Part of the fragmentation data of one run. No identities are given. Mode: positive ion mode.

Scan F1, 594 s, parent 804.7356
[264.267,0.117 503.405,0.087 505.420,0.209 505.442,0.079 507.439,0.346 509.452,0.069 522.521,0.204 530.526,0.083 531.437,0.398 533.459,0.190 537.484,0.106 545.458,0.091 547.464,0.243 549.485,0.394 559.468,0.085 563.497,0.079 575.504,0.763 577.518,0.188 581.545,0.075 603.532,0.591 786.765,1.000 787.677,0.119]

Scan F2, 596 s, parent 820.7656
[519.437,0.169 520.441,0.471 521.448,0.750 522.457,1.000 523.461,0.991 524.473,0.130 525.476,0.114 545.452,0.153 546.457,0.488 547.463,0.664 548.473,0.486 549.476,0.573 551.491,0.101 573.484,0.131 574.488,0.463 575.493,0.689 576.504,0.304 577.508,0.420 602.520,0.371 603.523,0.566 785.681,0.108 803.697,0.442]

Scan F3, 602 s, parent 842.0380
[88.115,0.973 184.068,0.529 543.444,0.065 549.495,0.065 551.504,0.196 552.512,0.131 553.491,0.131 553.508,0.131 554.502,0.830 554.521,0.328 560.467,0.066 569.450,0.133 578.529,0.201 579.502,0.201 580.516,0.134 581.540,0.202 741.009,0.304 784.584,0.078 824.680,0.240 824.696,1.000]

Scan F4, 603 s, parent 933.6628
[587.512,0.041 588.504,0.051 611.499,0.017 612.508,0.045 623.504,0.015 648.498,0.016 851.679,0.015 875.708,0.651 915.799,0.015 915.832,0.034 916.763,0.025 933.659,1.000]

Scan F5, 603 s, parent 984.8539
[88.112,0.069 875.755,0.040 899.703,0.174 899.764,0.048 901.697,0.024 901.738,0.021 902.714,1.000 926.723,0.374 952.784,0.038]

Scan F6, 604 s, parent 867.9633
[88.115,0.291 263.252,0.137 550.502,0.231 551.484,0.154 552.499,0.155 553.505,0.199 564.796,0.201 577.531,0.305 578.519,0.831 579.488,0.136 579.514,0.155 579.531,0.352 579.554,0.136 580.528,1.000 597.493,0.284 606.541,0.289 607.545,0.220 611.878,0.314 799.651,0.186 799.681,0.199 809.589,0.187 850.732,0.507]

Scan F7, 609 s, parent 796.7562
[184.073,0.030 467.407,0.040 494.430,0.055 495.436,0.197 496.442,0.465 497.446,0.429 521.454,0.288 522.458,0.855 523.462,1.000 524.475,0.368 525.477,0.439 549.488,0.126 550.487,0.444 551.492,0.556 552.506,0.089 553.509,0.144 577.520,0.047 578.520,0.272 579.520,0.443 606.553,0.033 607.556,0.045 779.718,0.028]

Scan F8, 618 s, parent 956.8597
[74.099,0.005 88.113,0.054 102.128,0.114 956.852,1.000]

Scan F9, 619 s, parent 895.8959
[88.112,1.000 89.116,0.290 549.488,0.054 550.478,0.054 551.494,0.076 577.499,0.056 577.525,0.119 578.524,0.221 579.519,0.206 580.525,0.072 580.550,0.140 592.802,0.060 597.498,0.065 598.484,0.073 607.581,0.057 608.547,0.090 621.519,0.054 622.563,0.066 827.704,0.311 827.732,0.232 860.706,0.162 878.751,0.153]

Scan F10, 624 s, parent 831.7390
[184.069,0.016 263.236,0.022 265.252,0.021 313.277,0.031 549.483,0.199 549.527,0.016 551.500,0.355 575.501,0.456 577.515,0.135 603.515,0.051 813.722,0.067 813.748,0.025 829.075,0.029 831.737,1.000]

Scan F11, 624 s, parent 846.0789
[547.462,0.406 547.486,0.313 548.469,0.438 549.489,0.720 551.492,0.188 572.553,0.128 573.476,0.640 573.502,0.064 575.486,0.192 575.528,0.417 589.574,0.130 600.489,0.065 601.504,0.426 601.527,0.328 759.570,0.147 827.811,0.384 828.727,0.231 828.812,1.000 829.700,0.154]

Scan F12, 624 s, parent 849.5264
[239.235,0.026 263.237,0.030 313.273,0.031 548.473,0.030 549.486,0.361 550.489,0.499 551.501,0.500 552.504,0.633 575.500,0.836 576.504,1.000 577.516,0.237 578.518,0.379 603.530,0.074 604.536,0.138 832.742,0.071 847.053,0.033]

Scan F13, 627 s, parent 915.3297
[609.864,0.070 610.870,0.551 611.877,0.576 612.883,0.394 613.888,0.156 614.892,0.022 912.411,0.012 915.329,1.000]

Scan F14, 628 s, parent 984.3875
[88.113,0.113 102.128,0.304 981.776,0.016 984.398,1.000]

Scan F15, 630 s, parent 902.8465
[263.237,0.039 339.289,0.042 340.292,0.041 576.506,0.067 577.516,0.166 578.522,0.281 579.525,0.263 599.501,0.094 600.506,0.308 601.513,0.597 602.520,0.899 603.525,1.000 604.536,0.736 605.539,0.770 606.552,0.098 607.554,0.105 627.535,0.084 628.538,0.287 629.540,0.365 867.771,0.151 885.778,0.768 899.924,0.084]

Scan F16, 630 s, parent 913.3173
[264.268,0.060 287.236,0.015 591.531,0.181 592.535,0.061 603.521,0.021 607.849,0.022 608.855,0.189 609.862,0.235 610.869,0.196 611.875,0.115 612.882,0.086 613.517,0.037 613.886,0.026 614.621,0.070 615.629,0.016 625.520,0.048 626.520,0.019 894.863,0.316 895.775,0.050 895.865,0.157 896.782,0.021 913.321,1.000]

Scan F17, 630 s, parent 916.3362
[610.870,0.036 611.878,0.388 612.884,0.359 613.888,0.137 614.893,0.012 916.337,1.000]

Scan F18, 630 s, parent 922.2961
[311.240,0.006 577.514,0.014 577.536,0.008 601.510,0.017 612.882,0.008 613.904,0.010 614.895,0.012 615.899,0.012 616.904,0.010 617.900,0.009 617.922,0.010 634.866,0.009 919.359,0.008 922.297,1.000]

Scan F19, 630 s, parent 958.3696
[59.061,0.041 59.068,0.053 88.113,0.402 102.129,0.146 701.538,0.085 922.333,0.056 958.370,1.000]

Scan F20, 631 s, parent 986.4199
[88.114,0.086 102.129,0.112 103.091,0.013 868.753,0.011 969.822,0.012 983.461,0.012 983.691,0.024 986.409,1.000]

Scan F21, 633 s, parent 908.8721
[74.098,0.076 102.089,0.030 102.128,1.000 264.269,0.031 278.283,0.113 551.498,0.037 561.518,0.119 561.547,0.051 578.531,0.034 579.535,0.135 587.529,0.029 611.527,0.167 623.494,0.048 625.513,0.031 628.637,0.195 649.513,0.030 891.778,0.108 905.726,0.038 905.757,0.073 905.960,0.048]

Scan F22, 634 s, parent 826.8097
[524.474,0.074 525.478,0.072 551.501,0.284 552.505,0.908 553.508,1.000 580.533,0.056 581.537,0.072]

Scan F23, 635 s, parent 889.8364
[264.266,0.037 265.261,0.037 566.531,0.038 575.499,0.100 576.504,0.169 577.517,0.064 578.514,0.085 588.501,0.075 589.513,0.530 590.521,1.000 591.533,0.418 592.536,0.783 601.516,0.368 602.523,0.756 603.537,0.103 604.535,0.280 615.531,0.138 616.533,0.356 618.552,0.052 854.757,0.035 871.862,0.376 872.773,0.220]

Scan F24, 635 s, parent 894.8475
[59.062,0.015 88.113,0.117 264.269,0.009 549.500,0.010 551.478,0.009 551.515,0.021 552.502,0.023 552.530,0.007 577.512,0.029 577.535,0.009 578.522,0.066 578.548,0.010 579.543,0.012 599.490,0.007 612.622,0.008 614.633,0.012 829.661,0.006 834.756,0.015 834.780,0.009 859.701,0.007 859.729,0.012 894.837,1.000]

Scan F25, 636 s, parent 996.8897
[88.113,0.179 136.021,0.006 137.065,0.035 138.059,0.009 138.090,0.006 623.318,0.014 851.778,0.011 931.744,0.017 931.780,0.022 979.813,0.006 979.838,0.017 979.875,0.012 993.677,0.023 996.897,1.000]

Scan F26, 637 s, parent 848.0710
[547.476,0.304 548.481,0.360 549.484,1.000 550.484,0.743 551.495,0.744 551.518,0.167 573.463,0.028 573.487,0.198 573.517,0.085 574.473,0.113 574.495,0.069 575.496,0.734 575.536,0.213 576.502,0.875 577.495,0.028 577.527,0.624 601.509,0.145 601.556,0.058 602.509,0.479 830.710,0.273 830.750,0.034]

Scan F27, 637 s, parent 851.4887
[549.485,0.045 550.488,0.056 551.501,0.530 552.504,0.629 577.517,0.846 578.520,1.000 579.531,0.026 580.532,0.037 606.550,0.028 834.757,0.026]

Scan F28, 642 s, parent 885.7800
[264.270,0.008 278.287,0.005 341.303,0.006 527.481,0.008 545.499,0.008 564.542,0.007 579.533,0.008 586.534,0.005 601.515,0.101 602.541,0.006 603.533,0.071 605.546,0.022 612.531,0.007 627.509,0.005 629.532,0.007 629.557,0.012 629.634,0.014 867.780,0.044 868.750,0.007 868.798,0.011 882.921,0.007 885.781,1.000]

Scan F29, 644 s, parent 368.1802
[88.113,1.000 89.116,0.689 90.118,0.123 101.059,0.027 102.089,0.041 107.089,0.028 147.116,0.165 150.129,0.033 160.124,0.052 161.133,0.147 175.145,0.036 215.181,0.080 231.218,0.041 259.237,0.088 273.244,0.045 368.177,0.026]

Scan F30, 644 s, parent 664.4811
[149.130,0.048 175.148,0.021 233.227,0.024 369.351,1.000 495.258,0.061 496.256,0.061 552.326,0.073 608.402,0.161 629.540,0.139 647.542,0.080 647.583,0.020 664.476,0.321]

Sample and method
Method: positive mode QTOF
Run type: pooled QC
Study: Metabolomics Workbench ST000677 - GNPS - Nonalcoholic steatohepatitis (NASH) changes with S.Q. Leptin administrations
